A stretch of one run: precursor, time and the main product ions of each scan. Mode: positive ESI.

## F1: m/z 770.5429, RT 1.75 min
(184.081, 39)
(732.589, 100)

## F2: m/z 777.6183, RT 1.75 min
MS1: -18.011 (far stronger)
(125.003, 11)
(184.081, 100)
(185.087, 17)
(186.087, 6)
(200.812, 6)
(208.145, 6)
(222.905, 6)
(223.077, 11)
(224.017, 6)
(228.084, 11)
(255.840, 11)
(279.954, 6)
(283.119, 6)
(285.743, 6)
(361.295, 11)
(433.346, 11)
(436.069, 11)
(475.781, 11)
(517.044, 11)
(629.562, 11)
(636.538, 11)
(711.473, 23)
(718.485, 17)
(733.598, 11)
(745.568, 11)
(752.564, 11)
(759.598, 17)
(770.595, 52)

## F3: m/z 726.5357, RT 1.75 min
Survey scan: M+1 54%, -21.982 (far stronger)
(86.097, 3)
(146.987, 4)
(184.079, 12)
(521.480, 3)
(543.459, 8)
(585.524, 2)
(667.451, 20)
(726.531, 100)

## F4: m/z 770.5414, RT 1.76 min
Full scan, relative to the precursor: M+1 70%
(86.097, 9)
(125.003, 3)
(162.962, 5)
(184.081, 100)
(185.085, 4)
(543.463, 6)
(629.572, 11)
(667.462, 11)
(711.465, 49)
(726.542, 33)
(752.553, 6)
(768.162, 4)

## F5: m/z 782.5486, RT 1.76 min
(184.079, 100)
(723.526, 5)

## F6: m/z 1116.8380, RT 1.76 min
(42.953, 5)
(184.079, 21)
(199.802, 5)
(270.891, 5)
(300.744, 5)
(308.100, 5)
(351.901, 5)
(398.061, 5)
(448.178, 5)
(467.434, 5)
(599.532, 5)
(641.576, 5)
(723.496, 7)
(752.553, 5)
(782.594, 100)
(1049.987, 5)
(1071.702, 5)
(1116.850, 54)

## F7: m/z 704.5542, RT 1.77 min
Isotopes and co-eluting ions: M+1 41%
(184.081, 100)
(704.552, 61)

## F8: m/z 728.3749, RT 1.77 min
(184.081, 100)
(704.555, 99)

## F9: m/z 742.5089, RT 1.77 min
(184.079, 58)
(601.544, 100)
(683.427, 15)
(728.571, 19)

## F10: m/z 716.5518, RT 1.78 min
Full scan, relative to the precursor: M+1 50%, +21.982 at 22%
(184.079, 46)
(575.525, 100)
(716.550, 27)

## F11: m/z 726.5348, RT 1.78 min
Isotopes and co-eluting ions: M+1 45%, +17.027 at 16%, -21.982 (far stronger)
(86.099, 3)
(146.986, 5)
(184.079, 9)
(521.464, 2)
(543.457, 6)
(575.532, 8)
(585.518, 1)
(667.455, 17)
(716.550, 3)
(726.535, 100)

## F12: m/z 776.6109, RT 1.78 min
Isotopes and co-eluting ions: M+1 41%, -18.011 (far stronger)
(184.079, 100)
(185.074, 5)
(543.453, 4)
(593.471, 3)
(635.536, 3)
(667.466, 17)
(717.476, 3)
(726.535, 66)
(758.607, 13)
(776.607, 100)

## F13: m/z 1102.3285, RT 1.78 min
(80.078, 6)
(184.079, 10)
(253.738, 6)
(308.895, 6)
(461.797, 6)
(466.162, 3)
(491.540, 3)
(497.902, 3)
(501.505, 3)
(502.708, 3)
(503.449, 6)
(505.011, 3)
(507.664, 3)
(511.716, 3)
(513.361, 3)
(515.298, 3)
(517.099, 3)
(518.414, 3)
(521.079, 3)
(521.313, 3)
(618.290, 6)
(731.590, 6)
(758.615, 6)
(776.591, 24)
(845.983, 6)
(934.043, 6)
(1093.793, 6)
(1102.334, 100)

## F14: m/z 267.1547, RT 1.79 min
(46.029, 11)
(81.046, 55)
(95.070, 11)
(98.991, 11)
(101.062, 33)
(118.089, 22)
(121.063, 11)
(122.073, 100)
(123.084, 44)
(124.090, 44)
(137.087, 11)
(139.100, 44)
(140.055, 11)
(149.106, 11)
(150.074, 11)
(151.091, 11)
(160.975, 11)
(167.108, 22)
(175.169, 11)
(176.029, 9)
(192.114, 11)
(209.152, 44)
(221.142, 22)
(225.108, 11)
(229.274, 11)
(237.144, 55)
(239.170, 22)
(249.141, 22)

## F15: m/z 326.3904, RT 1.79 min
(57.072, 10)
(59.050, 10)
(80.977, 10)
(98.986, 30)
(101.062, 10)
(109.071, 10)
(122.073, 20)
(123.087, 10)
(124.961, 10)
(127.004, 10)
(129.949, 10)
(150.064, 10)
(154.842, 10)
(186.229, 30)
(200.017, 9)
(203.793, 9)
(204.120, 9)
(205.194, 9)
(207.119, 9)
(208.137, 9)
(209.152, 20)
(210.080, 9)
(213.247, 9)
(213.806, 9)
(217.917, 9)
(222.161, 9)
(239.144, 10)
(326.389, 100)

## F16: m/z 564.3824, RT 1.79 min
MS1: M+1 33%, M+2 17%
(45.032, 11)
(89.062, 63)
(132.926, 5)
(133.087, 100)
(154.907, 5)
(160.158, 5)
(165.905, 5)
(167.182, 5)
(177.122, 27)
(183.820, 5)
(184.043, 5)
(195.208, 5)
(209.779, 5)
(211.037, 5)
(217.946, 5)
(219.126, 5)
(221.153, 16)
(227.270, 5)
(265.174, 11)
(282.056, 5)
(304.684, 5)
(307.736, 5)
(326.397, 11)
(327.218, 11)
(386.779, 11)
(468.885, 11)
(503.332, 11)
(547.349, 33)

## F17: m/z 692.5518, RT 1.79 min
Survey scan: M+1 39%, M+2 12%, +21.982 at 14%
(184.081, 100)
(692.551, 43)

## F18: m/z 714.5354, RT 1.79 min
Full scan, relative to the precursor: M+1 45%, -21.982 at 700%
(146.988, 3)
(184.079, 60)
(337.287, 3)
(573.508, 100)
(655.466, 4)
(692.547, 39)
(714.539, 25)

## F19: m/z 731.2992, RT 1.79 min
(184.081, 100)
(185.082, 9)

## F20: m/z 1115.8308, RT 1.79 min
(184.079, 36)
(185.082, 5)
(731.571, 100)

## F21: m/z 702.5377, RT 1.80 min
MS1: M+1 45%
(184.083, 100)
(561.512, 3)
(702.543, 50)

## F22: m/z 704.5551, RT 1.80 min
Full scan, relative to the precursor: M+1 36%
(184.081, 100)
(704.556, 60)

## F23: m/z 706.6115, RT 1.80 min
(184.081, 100)
(185.084, 5)
(704.556, 37)

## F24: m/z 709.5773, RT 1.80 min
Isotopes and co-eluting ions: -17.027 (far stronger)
(184.081, 65)
(185.082, 6)
(186.083, 4)
(706.568, 100)
(709.578, 4)

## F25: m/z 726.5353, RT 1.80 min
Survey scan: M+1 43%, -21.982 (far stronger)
(86.096, 2)
(146.989, 3)
(184.081, 4)
(521.477, 2)
(543.457, 6)
(585.521, 1)
(667.459, 17)
(709.578, 1)
(726.532, 100)

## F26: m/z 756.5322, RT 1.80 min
(184.081, 100)
(726.543, 9)

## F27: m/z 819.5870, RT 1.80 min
(184.077, 48)
(704.567, 4)
(718.222, 4)
(723.516, 4)
(764.561, 4)
(768.557, 4)
(782.603, 100)
(801.561, 10)
(802.544, 4)

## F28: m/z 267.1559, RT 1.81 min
(54.034, 10)
(73.046, 10)
(77.949, 10)
(81.049, 54)
(84.093, 10)
(88.079, 29)
(98.983, 10)
(101.060, 10)
(109.062, 10)
(110.074, 10)
(118.089, 10)
(122.073, 100)
(123.082, 61)
(124.092, 58)
(135.098, 10)
(137.062, 10)
(139.103, 29)
(147.122, 10)
(149.027, 10)
(167.106, 20)
(209.146, 49)
(219.142, 20)
(237.142, 29)
(239.159, 39)
(240.909, 20)
(241.732, 20)
(244.258, 20)
(267.159, 20)

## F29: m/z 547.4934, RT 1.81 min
(69.071, 21)
(81.049, 21)
(83.084, 21)
(95.081, 10)
(97.104, 21)
(98.082, 10)
(109.106, 10)
(111.079, 10)
(116.981, 10)
(121.099, 21)
(122.077, 10)
(123.125, 10)
(135.122, 21)
(146.979, 10)
(200.074, 10)
(209.191, 10)
(219.213, 21)
(221.152, 10)
(237.235, 31)
(246.204, 21)
(249.751, 10)
(250.256, 10)
(267.141, 10)
(283.015, 10)
(340.666, 10)
(363.859, 10)
(386.775, 10)
(547.493, 100)

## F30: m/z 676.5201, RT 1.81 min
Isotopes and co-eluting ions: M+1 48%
(184.079, 100)
(676.511, 32)

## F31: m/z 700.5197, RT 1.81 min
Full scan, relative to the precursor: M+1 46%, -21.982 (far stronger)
(86.101, 4)
(184.081, 100)
(517.441, 6)
(535.501, 6)
(641.447, 17)
(676.529, 40)

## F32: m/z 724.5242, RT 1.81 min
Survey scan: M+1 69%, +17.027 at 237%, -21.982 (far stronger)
(146.987, 5)
(157.110, 5)
(184.081, 25)
(186.073, 5)
(187.200, 5)
(193.077, 5)
(241.850, 5)
(242.800, 5)
(246.788, 5)
(279.954, 5)
(282.341, 5)
(297.257, 5)
(315.258, 5)
(337.320, 5)
(345.691, 5)
(353.064, 5)
(415.343, 10)
(450.314, 15)
(477.321, 10)
(507.505, 10)
(517.447, 10)
(521.473, 10)
(541.446, 20)
(583.505, 15)
(641.440, 20)
(665.455, 25)
(700.513, 48)
(724.528, 100)

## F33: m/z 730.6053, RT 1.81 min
(184.081, 100)

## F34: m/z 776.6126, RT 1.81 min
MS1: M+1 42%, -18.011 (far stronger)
(184.081, 42)
(730.571, 100)

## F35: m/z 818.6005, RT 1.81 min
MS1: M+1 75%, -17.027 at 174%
(70.929, 11)
(159.192, 11)
(171.185, 11)
(184.079, 100)
(233.909, 11)
(265.121, 11)
(282.814, 11)
(293.102, 11)
(318.693, 11)
(323.683, 11)
(326.912, 11)
(340.111, 11)
(352.964, 11)
(387.071, 11)
(407.152, 11)
(473.267, 21)
(476.060, 11)
(511.547, 11)
(536.409, 11)
(560.885, 11)
(579.388, 11)
(635.521, 11)
(677.575, 21)
(703.551, 32)
(758.598, 21)
(776.614, 80)
(791.465, 21)
(800.621, 21)

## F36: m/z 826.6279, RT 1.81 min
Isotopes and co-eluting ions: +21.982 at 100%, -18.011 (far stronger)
(44.001, 16)
(184.081, 51)
(185.081, 16)
(189.159, 8)
(196.790, 8)
(202.199, 8)
(206.995, 8)
(209.203, 8)
(211.049, 8)
(246.839, 8)
(248.121, 8)
(252.019, 8)
(261.793, 8)
(264.038, 8)
(267.033, 8)
(271.912, 8)
(432.191, 8)
(443.785, 8)
(448.089, 16)
(537.809, 8)
(538.585, 8)
(543.649, 8)
(549.303, 8)
(612.513, 16)
(705.536, 16)
(808.605, 44)
(818.599, 24)
(826.632, 100)

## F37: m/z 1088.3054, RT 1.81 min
(192.995, 12)
(195.965, 12)
(201.189, 12)
(203.937, 25)
(223.932, 12)
(246.307, 12)
(263.104, 12)
(275.903, 12)
(287.980, 12)
(294.176, 12)
(308.735, 12)
(321.905, 12)
(330.017, 12)
(341.009, 12)
(349.088, 12)
(353.764, 12)
(355.694, 12)
(378.812, 12)
(705.547, 25)
(726.523, 25)
(732.578, 25)
(741.559, 25)
(771.941, 25)
(808.633, 25)
(826.624, 25)
(859.112, 25)
(885.477, 25)
(1088.319, 100)

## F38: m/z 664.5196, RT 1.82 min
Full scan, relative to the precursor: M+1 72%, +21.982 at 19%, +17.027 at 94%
(86.101, 4)
(146.844, 4)
(184.083, 100)
(523.484, 6)
(551.357, 4)
(552.361, 4)
(608.429, 8)
(664.527, 29)

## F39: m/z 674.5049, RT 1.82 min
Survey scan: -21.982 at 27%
(41.975, 5)
(74.031, 5)
(100.026, 5)
(179.134, 5)
(184.081, 100)
(189.226, 5)
(205.981, 5)
(223.109, 5)
(238.835, 5)
(258.884, 5)
(266.732, 5)
(279.938, 5)
(293.133, 5)
(302.318, 5)
(312.241, 5)
(331.090, 5)
(337.852, 5)
(350.371, 5)
(373.343, 5)
(392.237, 5)
(399.349, 5)
(408.228, 5)
(427.675, 5)
(434.262, 5)
(441.231, 5)
(533.490, 19)
(552.357, 10)
(664.542, 19)

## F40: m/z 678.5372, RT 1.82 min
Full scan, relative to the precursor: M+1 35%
(184.081, 100)
(678.537, 36)

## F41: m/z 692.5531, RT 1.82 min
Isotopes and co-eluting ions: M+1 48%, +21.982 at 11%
(184.079, 100)
(547.490, 4)
(692.557, 41)

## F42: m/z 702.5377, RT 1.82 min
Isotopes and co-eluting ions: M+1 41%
(184.081, 100)
(561.511, 3)
(692.549, 9)
(702.541, 44)

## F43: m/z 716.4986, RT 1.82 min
(184.079, 58)
(575.528, 100)
(702.534, 19)

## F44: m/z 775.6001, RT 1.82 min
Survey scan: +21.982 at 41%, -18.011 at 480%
(184.077, 48)
(185.079, 6)
(575.521, 100)
(716.549, 55)
(757.608, 9)
(775.604, 29)

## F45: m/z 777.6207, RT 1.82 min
(65.986, 5)
(118.901, 5)
(125.005, 5)
(184.081, 55)
(185.079, 8)
(186.086, 3)
(253.807, 3)
(255.903, 3)
(256.853, 3)
(260.907, 3)
(272.910, 3)
(275.269, 3)
(279.186, 5)
(285.151, 3)
(293.935, 3)
(294.311, 3)
(296.361, 3)
(313.755, 3)
(315.298, 3)
(317.072, 3)
(372.146, 5)
(523.372, 5)
(679.545, 5)
(745.587, 5)
(757.577, 5)
(759.613, 13)
(775.600, 24)
(777.629, 100)

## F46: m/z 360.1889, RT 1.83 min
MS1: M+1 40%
(73.049, 28)
(87.045, 28)
(91.060, 100)
(119.084, 28)
(144.073, 14)
(146.808, 14)
(147.079, 14)
(148.962, 14)
(150.887, 14)
(152.050, 14)
(154.114, 14)
(156.148, 14)
(158.198, 14)
(160.103, 28)
(170.915, 14)
(174.854, 14)
(176.221, 14)
(180.189, 14)
(183.089, 28)
(184.155, 14)
(209.933, 28)
(231.140, 28)
(241.771, 28)
(241.977, 28)
(244.920, 28)
(268.307, 91)
(294.752, 28)
(300.169, 28)

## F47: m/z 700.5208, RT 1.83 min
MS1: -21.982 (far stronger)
(86.097, 3)
(146.986, 8)
(184.077, 38)
(185.077, 1)
(495.470, 5)
(517.441, 7)
(548.496, 1)
(549.514, 7)
(559.488, 2)
(641.437, 19)
(690.531, 8)
(700.516, 100)

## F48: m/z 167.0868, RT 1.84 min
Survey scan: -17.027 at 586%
(42.035, 21)
(53.039, 7)
(55.022, 7)
(56.010, 7)
(63.894, 7)
(67.057, 21)
(77.043, 7)
(78.037, 14)
(79.057, 14)
(80.055, 14)
(83.051, 7)
(84.054, 7)
(93.070, 7)
(94.069, 35)
(95.056, 7)
(104.058, 7)
(106.068, 7)
(107.046, 7)
(111.044, 7)
(121.089, 14)
(122.066, 100)
(134.051, 7)
(136.019, 7)
(137.060, 7)
(138.069, 7)
(147.055, 7)
(149.080, 14)
(150.060, 50)

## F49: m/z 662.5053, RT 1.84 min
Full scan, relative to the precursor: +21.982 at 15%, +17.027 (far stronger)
(171.888, 5)
(184.079, 14)
(521.480, 100)
(662.496, 5)

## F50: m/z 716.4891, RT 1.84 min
(184.079, 43)
(575.528, 100)

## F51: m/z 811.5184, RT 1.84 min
(86.095, 5)
(125.003, 5)
(184.079, 100)
(185.087, 8)
(186.088, 5)
(262.061, 23)
(263.066, 5)
(450.409, 5)
(475.692, 5)
(616.502, 5)
(670.566, 5)
(673.517, 5)
(726.523, 26)
(731.543, 5)
(754.582, 5)
(793.601, 8)
(808.621, 96)

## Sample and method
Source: Homo sapiens
Acquired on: ABI Sciex 6600 TripleTOF
Strain: MCF-7
Genotype: wild type
Material: breast cancer cells
Run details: sample source: MCF-7 cell; chromatography: Reversed phase; ACQUITY UPLC BEH Amide (100 x 2.1mm,1.7um)
Data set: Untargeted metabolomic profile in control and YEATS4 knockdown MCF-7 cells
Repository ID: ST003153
